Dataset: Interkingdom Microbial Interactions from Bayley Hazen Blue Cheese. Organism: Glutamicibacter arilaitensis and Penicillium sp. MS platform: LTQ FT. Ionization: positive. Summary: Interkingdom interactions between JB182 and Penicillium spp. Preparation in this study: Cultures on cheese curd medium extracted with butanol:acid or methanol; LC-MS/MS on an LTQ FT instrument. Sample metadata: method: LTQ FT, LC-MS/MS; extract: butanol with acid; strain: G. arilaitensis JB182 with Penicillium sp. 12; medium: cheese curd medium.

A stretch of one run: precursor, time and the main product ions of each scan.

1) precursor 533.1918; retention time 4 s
| mass/charge | INTENSITY |
| ---: | ---: |
| 385.168 | 15.88 |
| 413.225 | 16.61 |
| 432.243 | 24.23 |
| 438.899 | 23.50 |
| 445.247 | 20.17 |
| 452.237 | 22.44 |
| 470.428 | 22.75 |
| 471.107 | 16.92 |
| 476.303 | 27.64 |
| 480.055 | 24.32 |
| 487.271 | 24.23 |
| 488.127 | 20.20 |
| 501.256 | 20.09 |
| 511.544 | 17.52 |
| 514.392 | 34.06 |
| 515.475 | 100.00 |
| 518.284 | 15.84 |
| 524.042 | 29.44 |

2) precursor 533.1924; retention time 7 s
| mass/charge | INTENSITY |
| ---: | ---: |
| 265.111 | 27.95 |
| 278.288 | 22.79 |
| 339.220 | 22.33 |
| 379.331 | 28.03 |
| 412.274 | 38.21 |
| 435.239 | 26.66 |
| 447.962 | 41.09 |
| 460.799 | 31.25 |
| 469.870 | 21.25 |
| 476.816 | 23.51 |
| 486.758 | 77.05 |
| 488.156 | 21.45 |
| 495.595 | 21.79 |
| 503.354 | 25.10 |
| 510.964 | 38.33 |
| 514.529 | 62.26 |
| 515.411 | 100.00 |
| 523.881 | 91.36 |

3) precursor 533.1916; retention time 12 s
| mass/charge | INTENSITY |
| ---: | ---: |
| 195.171 | 80.32 |
| 236.879 | 30.25 |
| 251.133 | 70.21 |
| 277.256 | 55.71 |
| 295.334 | 49.24 |
| 345.265 | 28.17 |
| 397.240 | 33.20 |
| 425.723 | 51.42 |
| 445.322 | 32.15 |
| 469.932 | 52.39 |
| 477.179 | 27.03 |
| 485.055 | 33.96 |
| 488.125 | 37.74 |
| 489.318 | 34.55 |
| 504.692 | 36.67 |
| 514.535 | 100.00 |
| 515.399 | 85.30 |
| 524.536 | 38.79 |

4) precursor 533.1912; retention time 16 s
| mass/charge | INTENSITY |
| ---: | ---: |
| 221.043 | 25.93 |
| 364.144 | 25.66 |
| 368.980 | 26.37 |
| 435.195 | 31.08 |
| 443.410 | 39.75 |
| 447.716 | 36.79 |
| 470.999 | 35.03 |
| 477.198 | 35.62 |
| 487.057 | 100.00 |
| 488.088 | 26.34 |
| 489.422 | 38.87 |
| 490.225 | 30.74 |
| 501.309 | 67.33 |
| 503.116 | 37.84 |
| 514.434 | 27.37 |
| 515.350 | 91.50 |
| 521.718 | 34.20 |
| 524.080 | 55.37 |

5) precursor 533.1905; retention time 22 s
| mass/charge | INTENSITY |
| ---: | ---: |
| 345.266 | 52.73 |
| 359.017 | 61.28 |
| 418.320 | 47.07 |
| 453.071 | 51.95 |
| 458.349 | 44.85 |
| 459.222 | 44.90 |
| 460.415 | 69.97 |
| 470.180 | 72.12 |
| 475.494 | 73.49 |
| 486.449 | 43.33 |
| 487.190 | 42.65 |
| 504.574 | 63.23 |
| 514.241 | 92.43 |
| 515.137 | 57.37 |
| 517.962 | 38.94 |
| 523.139 | 49.37 |
| 523.866 | 100.00 |
| 524.862 | 59.23 |

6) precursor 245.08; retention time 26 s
| mass/charge | INTENSITY |
| ---: | ---: |
| 109.023 | 10.06 |
| 146.952 | 16.67 |
| 157.086 | 10.88 |
| 159.135 | 10.57 |
| 161.164 | 20.48 |
| 162.992 | 17.60 |
| 171.101 | 31.27 |
| 175.156 | 24.02 |
| 185.054 | 16.00 |
| 187.133 | 9.86 |
| 189.190 | 22.41 |
| 194.170 | 11.45 |
| 199.131 | 19.42 |
| 200.992 | 15.62 |
| 203.185 | 20.67 |
| 213.192 | 31.03 |
| 217.090 | 43.21 |
| 227.261 | 100.00 |

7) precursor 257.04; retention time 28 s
| mass/charge | INTENSITY |
| ---: | ---: |
| 85.037 | 41.94 |
| 95.079 | 32.37 |
| 103.029 | 100.00 |
| 117.046 | 64.21 |
| 131.110 | 30.57 |
| 135.102 | 31.05 |
| 145.104 | 35.86 |
| 149.097 | 28.52 |
| 159.024 | 32.45 |
| 163.164 | 34.35 |
| 173.042 | 51.07 |
| 177.207 | 36.23 |
| 183.010 | 24.94 |
| 187.069 | 75.88 |
| 201.199 | 80.03 |
| 215.130 | 27.59 |
| 219.146 | 26.73 |
| 239.174 | 32.69 |

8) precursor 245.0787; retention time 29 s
| mass/charge | INTENSITY |
| ---: | ---: |
| 95.099 | 9.28 |
| 133.045 | 11.02 |
| 143.125 | 8.07 |
| 147.030 | 8.21 |
| 148.992 | 10.37 |
| 161.110 | 22.90 |
| 171.056 | 16.04 |
| 173.136 | 11.49 |
| 175.124 | 17.80 |
| 183.070 | 10.51 |
| 189.150 | 16.86 |
| 199.088 | 28.03 |
| 201.218 | 14.40 |
| 203.081 | 21.61 |
| 213.062 | 9.41 |
| 217.244 | 29.15 |
| 226.090 | 13.31 |
| 227.194 | 100.00 |

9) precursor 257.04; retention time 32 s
| mass/charge | INTENSITY |
| ---: | ---: |
| 84.998 | 39.84 |
| 89.002 | 82.91 |
| 103.074 | 100.00 |
| 117.114 | 70.61 |
| 121.001 | 26.66 |
| 131.083 | 30.22 |
| 145.163 | 36.65 |
| 149.032 | 26.59 |
| 159.129 | 41.24 |
| 173.186 | 80.42 |
| 177.102 | 29.10 |
| 183.132 | 39.06 |
| 187.182 | 66.41 |
| 201.103 | 80.37 |
| 211.036 | 35.77 |
| 215.102 | 34.64 |
| 229.150 | 28.15 |
| 239.231 | 41.41 |

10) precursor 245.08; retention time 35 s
| mass/charge | INTENSITY |
| ---: | ---: |
| 82.995 | 14.05 |
| 100.963 | 17.21 |
| 105.115 | 16.06 |
| 135.172 | 44.46 |
| 143.137 | 14.65 |
| 148.163 | 12.34 |
| 149.140 | 45.17 |
| 161.202 | 55.42 |
| 171.181 | 31.42 |
| 175.152 | 42.24 |
| 185.042 | 14.54 |
| 187.169 | 18.52 |
| 189.160 | 43.87 |
| 199.093 | 36.01 |
| 203.045 | 24.69 |
| 213.075 | 24.98 |
| 217.062 | 71.39 |
| 227.126 | 100.00 |

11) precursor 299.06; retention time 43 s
| mass/charge | INTENSITY |
| ---: | ---: |
| 90.972 | 11.00 |
| 95.020 | 19.01 |
| 109.051 | 45.41 |
| 137.055 | 18.25 |
| 145.039 | 10.35 |
| 155.110 | 59.86 |
| 159.000 | 40.23 |
| 184.984 | 40.48 |
| 199.100 | 32.98 |
| 209.044 | 15.52 |
| 211.085 | 33.37 |
| 213.043 | 11.79 |
| 225.183 | 13.65 |
| 243.238 | 17.99 |
| 257.101 | 28.05 |
| 271.170 | 58.84 |
| 280.991 | 100.00 |
| 283.083 | 50.10 |

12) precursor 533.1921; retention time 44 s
| mass/charge | INTENSITY |
| ---: | ---: |
| 194.810 | 24.91 |
| 251.171 | 37.48 |
| 446.373 | 40.58 |
| 450.220 | 25.34 |
| 462.056 | 28.93 |
| 471.134 | 53.91 |
| 474.130 | 27.39 |
| 488.374 | 54.98 |
| 489.375 | 30.47 |
| 490.852 | 26.81 |
| 501.423 | 24.54 |
| 502.876 | 49.98 |
| 513.333 | 35.47 |
| 515.312 | 45.56 |
| 516.425 | 100.00 |
| 517.386 | 33.18 |
| 518.780 | 28.37 |
| 525.094 | 70.80 |
